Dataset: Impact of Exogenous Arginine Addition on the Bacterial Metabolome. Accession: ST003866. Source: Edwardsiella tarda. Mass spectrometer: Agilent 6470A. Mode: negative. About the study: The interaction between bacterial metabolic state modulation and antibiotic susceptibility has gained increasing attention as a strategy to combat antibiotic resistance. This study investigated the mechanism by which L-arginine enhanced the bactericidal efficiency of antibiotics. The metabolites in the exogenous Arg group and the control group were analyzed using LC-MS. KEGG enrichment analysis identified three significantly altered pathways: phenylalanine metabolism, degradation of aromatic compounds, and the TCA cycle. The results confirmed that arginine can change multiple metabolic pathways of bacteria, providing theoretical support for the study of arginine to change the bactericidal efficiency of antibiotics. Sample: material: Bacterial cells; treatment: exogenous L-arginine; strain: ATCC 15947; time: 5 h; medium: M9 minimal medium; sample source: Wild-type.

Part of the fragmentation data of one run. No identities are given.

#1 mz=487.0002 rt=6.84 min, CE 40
78.9577 = 22
178.9906 = 10
180.9890 = 10
196.0370 = 12
217.9648 = 100
248.9946 = 11
252.9889 = 14
266.9866 = 17
290.9859 = 12
300.9895 = 17
302.9853 = 53
319.9891 = 10
322.9901 = 45
338.9855 = 24
340.9837 = 22
342.9996 = 27
352.9828 = 12
358.9923 = 12
363.0026 = 24
366.9842 = 18
376.9866 = 17
378.9832 = 14
386.9881 = 17
406.9942 = 32
426.9909 = 36
446.9860 = 45
466.9955 = 36
486.9972 = 80

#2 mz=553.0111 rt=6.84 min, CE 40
68.9946 = 27
166.8631 = 26
217.9372 = 91
217.9782 = 81
224.8362 = 34
224.8571 = 39
266.9897 = 37
270.9237 = 32
282.9878 = 25
290.9860 = 43
300.9879 = 26
302.9872 = 43
338.9843 = 37
340.9844 = 37
366.9865 = 32
376.9869 = 53
388.9904 = 38
393.0018 = 29
398.3092 = 25
404.9096 = 52
404.9786 = 26
412.9861 = 44
452.9911 = 81
473.0009 = 81
492.9899 = 45
512.9923 = 58
533.0120 = 34
553.0170 = 100

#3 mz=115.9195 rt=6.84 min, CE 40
99.9246 = 40
100.9250 = 1
115.9197 = 100

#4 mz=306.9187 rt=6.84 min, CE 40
92.9947 = 6
102.9556 = 100
112.9843 = 14
116.9948 = 4
154.9918 = 3
170.9438 = 6
190.9920 = 5
192.9874 = 3
202.9942 = 4
216.9887 = 14
218.7491 = 16
218.7756 = 8
218.9875 = 7
226.9928 = 9
238.9938 = 12
240.9897 = 13
247.0009 = 14
259.0012 = 4
266.9844 = 49
278.9862 = 10
286.9893 = 22

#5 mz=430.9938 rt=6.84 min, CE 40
68.9945 = 9
78.9580 = 14
158.9776 = 21
178.9922 = 7
190.9913 = 7
217.8158 = 22
217.8422 = 40
226.9672 = 9
226.9928 = 8
240.9895 = 7
264.9907 = 15
266.9872 = 12
276.9900 = 6
278.9851 = 12
290.9879 = 7
302.9829 = 24
314.9881 = 13
330.9798 = 23
340.9839 = 18
342.9842 = 13
344.9776 = 7
350.9861 = 36
362.9844 = 8
364.9833 = 8
370.9905 = 29
390.9793 = 61
410.9873 = 46
430.9891 = 100

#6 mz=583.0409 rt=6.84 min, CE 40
68.9945 = 6
116.9942 = 6
146.9601 = 39
150.9820 = 6
174.9552 = 100
192.9892 = 5
218.8509 = 41
242.9432 = 47
256.7155 = 5
266.9859 = 5
288.9883 = 10
308.9953 = 8
310.9300 = 24
326.9880 = 8
338.9842 = 24
352.9824 = 12
358.9921 = 21
378.9152 = 7
378.9983 = 27
390.9841 = 8
399.0056 = 13
419.0119 = 9
426.9768 = 5
439.0179 = 9
458.9907 = 6
503.0053 = 8
522.9984 = 9
563.0353 = 7

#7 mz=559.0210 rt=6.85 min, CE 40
59.0704 = 13
68.9943 = 17
78.9576 = 20
92.9946 = 16
152.9949 = 11
219.1021 = 100
238.9932 = 16
262.9940 = 14
274.1610 = 11
276.9862 = 18
286.9935 = 13
294.9963 = 16
302.9885 = 23
326.9865 = 27
354.9790 = 19
362.9860 = 18
364.9882 = 17
374.9857 = 29
394.9937 = 21
414.9937 = 25
434.9945 = 16
438.9841 = 23
458.9916 = 24
478.9980 = 23
498.9957 = 26
519.0132 = 37
539.0171 = 26
559.0180 = 60

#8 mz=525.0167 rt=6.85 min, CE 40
68.9944 = 35
78.9576 = 80
86.0096 = 31
86.9046 = 30
92.9939 = 51
152.9957 = 49
264.9903 = 48
267.1954 = 37
269.2129 = 90
276.9891 = 36
292.9829 = 30
326.9847 = 49
334.9931 = 35
336.9875 = 54
338.9855 = 43
340.9880 = 41
352.9819 = 61
356.9983 = 39
360.9983 = 45
376.9844 = 61
397.0061 = 37
424.9925 = 100
444.9954 = 51
464.9943 = 98
466.2541 = 36
484.9898 = 87
504.9983 = 76
506.9904 = 37

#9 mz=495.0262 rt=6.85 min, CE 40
78.9577 = 14
112.9843 = 9
127.1114 = 4
152.9948 = 29
246.9990 = 5
264.9893 = 4
267.1967 = 100
267.2316 = 9
276.9879 = 3
288.9909 = 3
290.9484 = 7
290.9842 = 5
302.9865 = 6
320.9931 = 3
324.9897 = 4
326.9844 = 6
338.9894 = 4
340.9833 = 7
346.9376 = 6
350.9875 = 6
358.9875 = 3
366.9799 = 5
374.9892 = 10
394.9914 = 9
414.9807 = 16
434.9921 = 10
454.9938 = 12
475.0034 = 11

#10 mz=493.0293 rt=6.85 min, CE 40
74.9895 = 11
78.9577 = 12
112.9841 = 10
152.9944 = 18
218.2177 = 12
218.2600 = 10
224.8414 = 14
224.8630 = 13
227.2008 = 30
228.9893 = 12
240.9905 = 10
267.2330 = 25
270.9222 = 19
307.7671 = 11
314.9862 = 16
324.9889 = 12
326.9874 = 17
340.9815 = 11
344.9406 = 100
344.9850 = 15
364.9842 = 27
372.9901 = 18
386.9857 = 11
392.9845 = 27
412.9888 = 32
432.9892 = 49
452.9814 = 42
472.9962 = 42

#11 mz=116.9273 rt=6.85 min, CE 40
99.9246 = 19
100.9246 = 3
116.9277 = 100

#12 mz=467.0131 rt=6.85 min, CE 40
78.9578 = 10
140.0107 = 4
155.1067 = 7
171.1018 = 4
196.0371 = 4
214.0476 = 4
251.2012 = 12
252.2047 = 4
269.2122 = 100
270.2155 = 26

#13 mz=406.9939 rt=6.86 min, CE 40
78.9578 = 12
152.9948 = 23
174.8772 = 11
204.9889 = 8
216.9892 = 12
240.9897 = 8
250.9944 = 7
252.9896 = 19
266.9856 = 8
276.9897 = 11
280.9851 = 10
286.9922 = 8
290.9847 = 35
300.9895 = 13
302.9855 = 11
307.0008 = 12
316.9826 = 20
318.9839 = 21
326.9820 = 55
338.8749 = 7
338.9890 = 21
339.1638 = 13
340.9823 = 14
342.9811 = 10
346.9908 = 47
366.9785 = 74
386.9951 = 66
406.9937 = 100

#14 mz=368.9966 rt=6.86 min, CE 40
78.9580 = 24
136.9313 = 6
164.9267 = 23
168.9885 = 28
171.1380 = 100
172.1415 = 18
174.9549 = 7
204.9885 = 7
216.9889 = 13
218.9851 = 7
224.8448 = 7
232.9824 = 7
240.9881 = 6
252.9896 = 12
264.9896 = 11
278.9860 = 10
280.9818 = 6
282.9809 = 6
284.9983 = 6
288.9865 = 24
290.9865 = 6
300.9907 = 11
302.9846 = 8
308.9959 = 17
320.9922 = 8
328.9796 = 61
340.9848 = 11
348.9874 = 46

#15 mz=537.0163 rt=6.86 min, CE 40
78.9576 = 14
112.9842 = 30
216.9891 = 19
271.2144 = 18
300.9890 = 18
302.9863 = 44
314.9893 = 18
316.7162 = 16
328.9799 = 16
342.9865 = 14
348.9892 = 16
350.9903 = 21
352.9842 = 100
364.9810 = 18
368.9979 = 15
372.9858 = 73
388.9880 = 26
392.9980 = 51
413.0000 = 44
416.9819 = 30
430.9999 = 15
436.9872 = 29
456.9917 = 39
468.2652 = 27
476.9921 = 52
496.9979 = 30
516.9971 = 26
533.3752 = 15

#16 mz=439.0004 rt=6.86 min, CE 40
92.9942 = 17
216.9886 = 22
217.9559 = 23
217.9820 = 100
228.9882 = 15
235.9262 = 15
241.1787 = 12
264.9890 = 25
266.9874 = 14
271.0005 = 16
286.9945 = 13
288.9907 = 22
290.9856 = 19
292.9843 = 15
302.9879 = 31
312.9895 = 14
314.9872 = 14
318.9865 = 16
330.9800 = 22
334.9913 = 13
338.9821 = 57
350.9869 = 22
352.9825 = 28
354.9828 = 14
358.9897 = 55
378.9813 = 94
398.9900 = 76
418.9868 = 67

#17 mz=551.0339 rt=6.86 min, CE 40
78.9579 = 23
204.9885 = 21
250.9926 = 23
264.9891 = 26
267.1989 = 36
267.2307 = 21
276.9866 = 27
290.9868 = 35
304.9847 = 28
312.9889 = 24
314.9870 = 30
326.9845 = 97
338.9889 = 22
340.9820 = 25
346.9919 = 100
364.9846 = 32
366.9990 = 74
376.9850 = 23
387.0047 = 63
390.9803 = 21
407.0145 = 33
424.9897 = 21
427.0021 = 23
450.9929 = 41
471.0036 = 23
491.0023 = 25
511.0031 = 31
530.9915 = 42

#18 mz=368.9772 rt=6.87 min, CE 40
78.9577 = 20
136.9310 = 4
164.9267 = 13
168.9880 = 17
171.1381 = 100
172.1417 = 16
196.0372 = 7
204.9883 = 8
216.9889 = 8
217.7642 = 14
217.7914 = 16
218.9852 = 5
232.9826 = 5
240.9888 = 4
252.9892 = 8
264.9886 = 4
280.9835 = 8
282.9795 = 6
284.9947 = 4
288.9859 = 15
300.9902 = 7
301.1197 = 6
302.9855 = 5
308.9971 = 15
328.9806 = 41
340.9809 = 6
348.9868 = 31
368.9762 = 57

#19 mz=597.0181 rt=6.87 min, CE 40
68.9944 = 14
78.9580 = 15
218.0565 = 100
218.0822 = 33
276.9883 = 13
310.9937 = 16
312.9906 = 31
326.9874 = 20
332.9949 = 20
346.9937 = 12
352.9975 = 20
364.9858 = 36
378.2531 = 16
392.9749 = 21
404.9967 = 15
424.9974 = 14
432.9890 = 17
452.9968 = 20
477.0141 = 14
516.9971 = 16
576.9985 = 14
597.0257 = 48

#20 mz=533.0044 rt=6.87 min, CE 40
78.9578 = 23
140.0110 = 7
152.9947 = 5
196.0376 = 13
267.1965 = 100
268.2000 = 39
269.2113 = 5
288.9893 = 4
290.9867 = 4
295.2650 = 4
296.2671 = 6
302.9866 = 5
308.9963 = 5
326.9850 = 4
329.0026 = 5
340.9836 = 5
349.0061 = 4
364.9841 = 4
368.9772 = 4
412.9944 = 4
432.9911 = 5
452.9874 = 6
464.2399 = 65
465.2440 = 42
466.2598 = 4
492.9912 = 5
513.0003 = 6
532.9969 = 11

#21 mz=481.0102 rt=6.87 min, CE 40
68.9945 = 29
78.9577 = 24
116.9941 = 30
224.8553 = 27
240.9880 = 26
253.2166 = 57
266.9847 = 23
267.1980 = 25
272.9945 = 23
276.9886 = 34
290.9883 = 28
296.9960 = 27
312.9880 = 24
314.9854 = 43
326.9886 = 29
337.0015 = 32
350.9882 = 34
352.9838 = 35
356.9777 = 24
360.9912 = 24
380.9807 = 59
392.9882 = 24
396.6856 = 21
400.9899 = 82
420.9906 = 69
440.9921 = 81
449.9952 = 21
460.9857 = 100

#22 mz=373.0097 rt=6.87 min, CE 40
92.9943 = 8
146.9598 = 15
174.9551 = 17
188.9964 = 7
192.9885 = 19
208.9777 = 7
216.9899 = 18
225.0025 = 9
228.9890 = 29
236.9762 = 11
240.9897 = 10
248.9959 = 17
264.9881 = 38
266.9856 = 46
269.0017 = 7
276.9895 = 7
284.9957 = 16
286.9940 = 10
292.9825 = 32
302.9861 = 15
304.9142 = 12
304.9847 = 14
312.9897 = 42
324.9904 = 9
332.9915 = 51
352.9812 = 100
353.9896 = 7
357.0153 = 17

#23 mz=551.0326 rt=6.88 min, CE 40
78.9578 = 37
112.9839 = 20
116.9948 = 24
266.9852 = 22
276.9886 = 29
290.9868 = 62
296.9971 = 24
326.9849 = 100
340.9828 = 35
346.9925 = 92
362.9883 = 35
366.9978 = 76
370.9904 = 19
376.9835 = 29
384.9964 = 21
387.0037 = 60
390.9803 = 23
407.0107 = 27
410.9930 = 33
424.9992 = 27
426.9834 = 21
431.0021 = 24
450.9939 = 42
470.9869 = 30
490.9969 = 61
493.3427 = 19
511.0075 = 31
531.0099 = 61

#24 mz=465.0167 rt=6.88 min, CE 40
78.9578 = 24
127.1111 = 3
140.0106 = 9
196.0371 = 13
214.0473 = 4
218.1353 = 6
267.1966 = 100
268.1998 = 50
269.2120 = 19
296.2675 = 8

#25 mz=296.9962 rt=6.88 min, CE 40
68.9945 = 3
87.9239 = 4
92.9266 = 7
123.0574 = 3
132.9798 = 4
140.9945 = 4
160.9738 = 4
164.9938 = 2
178.9909 = 4
179.9342 = 4
180.9883 = 3
190.9918 = 7
208.9993 = 4
226.9924 = 3
228.9884 = 37
229.0111 = 5
229.1795 = 11
240.9897 = 3
248.9954 = 16
256.9819 = 39
276.9882 = 46
296.9952 = 100

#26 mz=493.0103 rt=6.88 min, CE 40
78.9578 = 27
92.9944 = 15
112.9842 = 19
152.9950 = 42
218.2727 = 38
224.8493 = 18
227.2014 = 71
267.2324 = 73
268.9474 = 15
270.9216 = 15
288.9855 = 15
290.9862 = 14
304.9922 = 14
314.9886 = 16
320.9997 = 18
326.9848 = 15
344.9413 = 100
344.9849 = 17
352.9838 = 17
362.9886 = 21
364.9867 = 28
372.9924 = 31
379.7223 = 14
392.9825 = 40
412.9927 = 47
432.9856 = 62
452.9936 = 54
472.9947 = 69

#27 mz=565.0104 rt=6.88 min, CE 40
78.9578 = 39
152.9946 = 17
217.7644 = 100
264.9879 = 8
267.1967 = 7
269.2125 = 46
300.9909 = 20
302.9857 = 12
314.9882 = 22
320.9954 = 21
341.0036 = 19
352.9823 = 14
356.9998 = 11
361.0075 = 13
372.9883 = 13
380.9750 = 12
388.9864 = 8
400.9806 = 13
420.9866 = 11
464.9776 = 10
484.9913 = 10
497.2542 = 35
504.9940 = 11
509.5781 = 7
519.1683 = 15
525.0025 = 11
545.0089 = 17
565.0042 = 42

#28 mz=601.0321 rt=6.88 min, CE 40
78.9576 = 28
112.9848 = 32
221.8366 = 82
241.8662 = 23
243.1110 = 20
267.1968 = 73
268.2009 = 62
307.1021 = 26
326.9878 = 43
352.9838 = 23
376.9811 = 100
396.9911 = 65
416.9954 = 58
436.9996 = 62
457.0073 = 32
464.2377 = 42
465.2488 = 64
480.9865 = 28
500.9973 = 27
503.3775 = 25
520.9903 = 23
581.0106 = 39

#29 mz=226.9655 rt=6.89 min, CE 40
70.0300 = 5
70.9977 = 6
86.9925 = 12
92.9943 = 16
100.9575 = 6
102.9872 = 13
114.9873 = 15
128.9940 = 5
130.9823 = 95
140.9947 = 16
142.9915 = 26
158.9774 = 100
159.0044 = 8
162.9976 = 14
178.9925 = 28
183.1382 = 11
206.9861 = 21
207.0055 = 11

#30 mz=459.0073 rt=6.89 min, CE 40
214.9922 = 10
216.9869 = 10
218.2524 = 100
264.9863 = 13
266.9857 = 10
271.0007 = 12
290.9859 = 12
302.9883 = 33
330.9799 = 12
338.9859 = 21
340.9821 = 11
350.9882 = 31
352.9827 = 29
354.9820 = 28
358.9885 = 28
378.9850 = 29
390.9875 = 9
398.9953 = 37
418.9879 = 38
438.9819 = 48

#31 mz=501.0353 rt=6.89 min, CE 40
72.1030 = 25
92.9944 = 31
112.9842 = 28
240.9885 = 42
246.9969 = 25
276.9905 = 91
278.9858 = 35
290.9859 = 90
296.9967 = 77
312.9895 = 27
314.9850 = 58
316.9994 = 52
326.9865 = 37
337.0110 = 42
352.9853 = 40
356.9757 = 51
360.9925 = 29
364.9839 = 34
372.9909 = 27
374.9905 = 28
376.9815 = 35
392.9879 = 37
396.9917 = 41
400.9886 = 46
420.9919 = 88
440.9824 = 94
460.9989 = 100
481.0059 = 73

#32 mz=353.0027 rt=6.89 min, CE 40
78.9577 = 33
92.9944 = 16
96.9587 = 54
102.9477 = 32
108.9892 = 22
116.9943 = 17
120.9613 = 21
146.9374 = 35
148.9557 = 47
154.9921 = 18
190.9269 = 16
192.9892 = 17
204.9889 = 20
216.9442 = 26
216.9892 = 36
220.1716 = 61
228.9885 = 24
254.9860 = 16
264.9884 = 75
266.9863 = 100
284.9945 = 26
285.2052 = 20
292.9854 = 49
298.9753 = 17
302.9862 = 35
304.9846 = 20
312.9873 = 55
332.9830 = 92

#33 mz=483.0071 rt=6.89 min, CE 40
78.9578 = 53
136.9994 = 9
140.0106 = 17
152.9950 = 16
179.0103 = 15
183.1021 = 21
196.0375 = 15
214.0483 = 8
218.1235 = 13
218.1495 = 59
267.1966 = 100
268.2015 = 24
290.9875 = 18
318.9807 = 14
326.9851 = 15
354.9822 = 10
356.9854 = 9
358.9928 = 11
362.9891 = 11
374.9889 = 9
376.9811 = 8
378.9912 = 13
382.9906 = 19
402.9807 = 33
422.9997 = 23
442.9922 = 21
462.9955 = 37
483.0050 = 49

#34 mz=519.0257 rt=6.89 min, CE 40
68.9948 = 11
78.9579 = 35
110.9741 = 10
134.0459 = 82
218.0578 = 100
248.0972 = 17
259.2376 = 8
266.9864 = 9
276.9877 = 9
295.9841 = 10
314.9850 = 49
334.9943 = 33
340.9823 = 13
350.9868 = 25
352.9825 = 12
354.9996 = 31
370.9952 = 10
375.0043 = 26
390.9825 = 10
392.9811 = 11
395.0160 = 10
398.9921 = 11
418.9895 = 12
434.9925 = 9
438.9889 = 32
458.9891 = 23
478.9941 = 14
499.0032 = 29

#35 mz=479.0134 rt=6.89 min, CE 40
68.9946 = 15
78.9580 = 17
206.8975 = 83
219.0410 = 34
219.0664 = 100
240.9892 = 19
274.8854 = 51
274.9943 = 20
281.2109 = 86
282.2153 = 20
290.9888 = 20
302.9860 = 43
314.9862 = 20
330.9902 = 16
342.8736 = 22
350.9872 = 27
352.9856 = 51
355.0014 = 19
357.8181 = 15
370.9932 = 23
374.9946 = 22
378.9882 = 30
390.9847 = 19
398.9899 = 50
417.9454 = 15
418.9845 = 53
438.9924 = 50
459.0056 = 73

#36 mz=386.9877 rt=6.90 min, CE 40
112.9847 = 9
136.8933 = 9
190.9941 = 6
202.9924 = 7
214.9933 = 5
216.9881 = 6
222.9984 = 7
229.0113 = 5
238.9929 = 6
240.9882 = 10
243.0058 = 6
272.9956 = 6
276.9887 = 8
278.9864 = 10
280.9843 = 8
282.9826 = 6
286.9947 = 6
290.9868 = 18
298.9926 = 7
302.9851 = 5
306.9934 = 9
316.9852 = 14
318.9833 = 15
326.9824 = 40
338.9855 = 7
346.9900 = 43
366.9862 = 66
386.9877 = 100

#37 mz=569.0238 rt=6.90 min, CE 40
66.9400 = 21
78.9582 = 21
92.9947 = 17
127.0244 = 16
178.9905 = 16
222.9344 = 49
252.9897 = 20
300.9916 = 22
314.9855 = 42
364.9819 = 100
378.9827 = 25
384.9922 = 66
388.9912 = 23
400.9868 = 23
404.9951 = 58
425.0020 = 41
445.0066 = 33
448.9974 = 25
468.9883 = 21
469.0645 = 19
488.9925 = 28
528.9971 = 24
530.4500 = 21
549.0004 = 27

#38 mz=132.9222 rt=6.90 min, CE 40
100.9324 = 5
115.9195 = 100
116.9194 = 9
117.9176 = 6
132.9223 = 11

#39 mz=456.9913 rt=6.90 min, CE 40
68.9944 = 12
218.2738 = 92
240.9884 = 13
252.9893 = 15
266.9849 = 11
288.9899 = 23
290.9868 = 23
302.9828 = 18
308.9930 = 10
310.9961 = 9
326.9879 = 22
328.9838 = 13
336.9903 = 16
348.9887 = 9
350.9894 = 11
352.9816 = 16
356.9950 = 25
368.9832 = 15
376.9822 = 64
388.9831 = 12
396.9852 = 47
416.9782 = 57
436.9867 = 48
456.9980 = 100

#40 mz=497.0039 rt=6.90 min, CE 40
78.9579 = 13
152.9952 = 19
155.1066 = 6
216.9878 = 4
218.1582 = 4
218.1837 = 27
251.2017 = 16
264.9905 = 7
267.1964 = 7
268.2003 = 12
269.2121 = 100
284.9954 = 4
302.9874 = 4
340.9852 = 5
352.9821 = 4
376.9887 = 8
388.9846 = 5
390.9762 = 3
396.9879 = 9
404.4055 = 3
416.9872 = 9
436.9945 = 12
456.9956 = 10
476.9999 = 10
496.9985 = 19

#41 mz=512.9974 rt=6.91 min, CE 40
78.9578 = 57
152.9951 = 61
183.1016 = 35
218.9869 = 52
219.0140 = 49
240.9886 = 16
267.1966 = 61
267.2336 = 48
288.9871 = 20
308.9957 = 23
314.9838 = 19
315.2541 = 45
324.9901 = 16
326.9862 = 22
329.0045 = 16
340.9820 = 20
364.9874 = 20
368.9761 = 20
372.9925 = 17
392.9835 = 25
404.9937 = 16
412.9910 = 28
432.9900 = 28
452.9853 = 44
472.9942 = 44
492.9984 = 48
494.9757 = 20
513.0011 = 100

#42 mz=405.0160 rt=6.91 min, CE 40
68.9946 = 18
92.9949 = 13
172.8850 = 22
200.8810 = 36
217.7707 = 100
228.9899 = 9
240.9893 = 35
252.9897 = 9
260.9962 = 16
268.8675 = 27
276.9899 = 30
278.9864 = 26
281.0014 = 13
290.9876 = 22
296.9969 = 19
304.9844 = 20
308.9959 = 11
314.9865 = 18
316.9813 = 18
318.9814 = 11
324.9878 = 44
338.9895 = 9
344.9974 = 42
351.3922 = 9
356.9913 = 9
364.9813 = 96
384.9898 = 82

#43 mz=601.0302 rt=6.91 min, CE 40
78.9580 = 30
112.9842 = 23
176.9958 = 25
240.9903 = 26
269.2137 = 62
326.9873 = 84
328.8957 = 23
376.9807 = 100
396.9856 = 98
416.9959 = 80
426.9764 = 25
437.0027 = 84
457.0094 = 68
460.9920 = 22
465.2485 = 32
466.2586 = 37
581.0201 = 32

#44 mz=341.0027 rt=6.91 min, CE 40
68.9946 = 8
78.9580 = 14
92.9944 = 12
96.9591 = 32
154.9919 = 20
183.0114 = 47
204.9890 = 20
216.9889 = 36
218.2615 = 100
236.9960 = 25
248.2878 = 9
252.9876 = 64
254.9854 = 50
272.9959 = 29
280.9845 = 34
290.9865 = 50
292.9842 = 15
300.2099 = 9
300.9886 = 89
320.9977 = 71

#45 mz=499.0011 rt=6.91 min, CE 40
78.9579 = 34
152.9948 = 36
158.9776 = 28
216.9903 = 29
218.2222 = 34
218.2574 = 80
224.8402 = 47
224.8624 = 29
269.2118 = 51
270.2160 = 81
290.9875 = 52
302.9862 = 27
310.9927 = 39
312.9875 = 34
314.9879 = 70
330.9954 = 27
334.9922 = 55
342.9829 = 32
350.9875 = 58
352.9849 = 44
354.9962 = 68
362.9914 = 32
378.9858 = 36
398.9883 = 54
418.9898 = 54
438.9881 = 100
458.9960 = 82
478.9972 = 83

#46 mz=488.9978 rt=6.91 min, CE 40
78.9578 = 34
92.9940 = 16
102.9477 = 14
132.9891 = 13
148.9555 = 41
152.9949 = 20
154.9912 = 14
240.9904 = 14
253.2168 = 17
266.9875 = 15
284.9334 = 21
290.9854 = 13
296.9969 = 16
300.9883 = 18
302.9865 = 17
314.9872 = 23
350.9872 = 14
352.8557 = 15
352.9830 = 15
368.9956 = 19
380.9736 = 15
388.9829 = 56
400.9888 = 16
408.9854 = 38
428.9852 = 42
448.9938 = 57
468.9975 = 50
488.9962 = 100

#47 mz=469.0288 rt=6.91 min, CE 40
78.9579 = 37
112.9846 = 35
216.9879 = 22
252.9887 = 20
264.9897 = 42
266.9868 = 25
269.2127 = 47
270.2156 = 63
271.2190 = 100
278.9883 = 24
284.9968 = 30
290.9853 = 21
300.9899 = 25
302.9871 = 24
305.0032 = 26
314.9859 = 30
325.0084 = 27
340.9864 = 40
342.9837 = 30
348.9919 = 20
352.9871 = 20
364.9826 = 26
368.9853 = 41
388.9827 = 66
400.9886 = 24
408.9896 = 55
428.9767 = 76
448.9873 = 82

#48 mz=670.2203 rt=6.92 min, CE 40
78.9579 = 23
80.9062 = 4
82.9609 = 4
109.1050 = 5
112.9845 = 19
152.9943 = 5
182.0456 = 5
196.0378 = 19
214.0501 = 6
214.1800 = 5
231.0234 = 4
251.2020 = 10
269.2117 = 100
466.2570 = 81
466.3279 = 7
470.8178 = 5
534.2483 = 20

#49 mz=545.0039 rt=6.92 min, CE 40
64.9263 = 19
92.9944 = 25
224.9963 = 20
264.9891 = 26
296.9934 = 33
300.9884 = 23
302.9850 = 36
314.9854 = 26
320.9983 = 29
334.9879 = 23
340.9940 = 24
352.9814 = 25
368.9857 = 22
370.2676 = 22
376.9869 = 27
400.9815 = 38
421.0019 = 25
424.9991 = 26
444.9972 = 40
464.9779 = 25
484.9991 = 38
504.9915 = 52
506.6139 = 20
525.0042 = 79
545.0037 = 100

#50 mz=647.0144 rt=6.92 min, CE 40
67.9742 = 36
102.9556 = 100
112.9841 = 42
286.8318 = 41
306.9196 = 60
326.9875 = 53
345.0463 = 40
376.9829 = 39
382.9907 = 88
403.0003 = 46
443.0189 = 49

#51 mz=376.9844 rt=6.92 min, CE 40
92.9943 = 5
104.9528 = 14
169.9214 = 4
215.2272 = 3
219.2743 = 7
224.8501 = 5
224.9079 = 3
224.9959 = 3
240.9297 = 8
240.9892 = 15
268.9813 = 5
276.9902 = 12
288.9898 = 15
290.9854 = 26
292.9846 = 4
296.9957 = 13
306.9824 = 6
308.9957 = 10
310.9918 = 4
316.9878 = 17
326.0911 = 3
326.9878 = 8
328.9842 = 10
336.9870 = 18
356.9826 = 38
376.9803 = 100
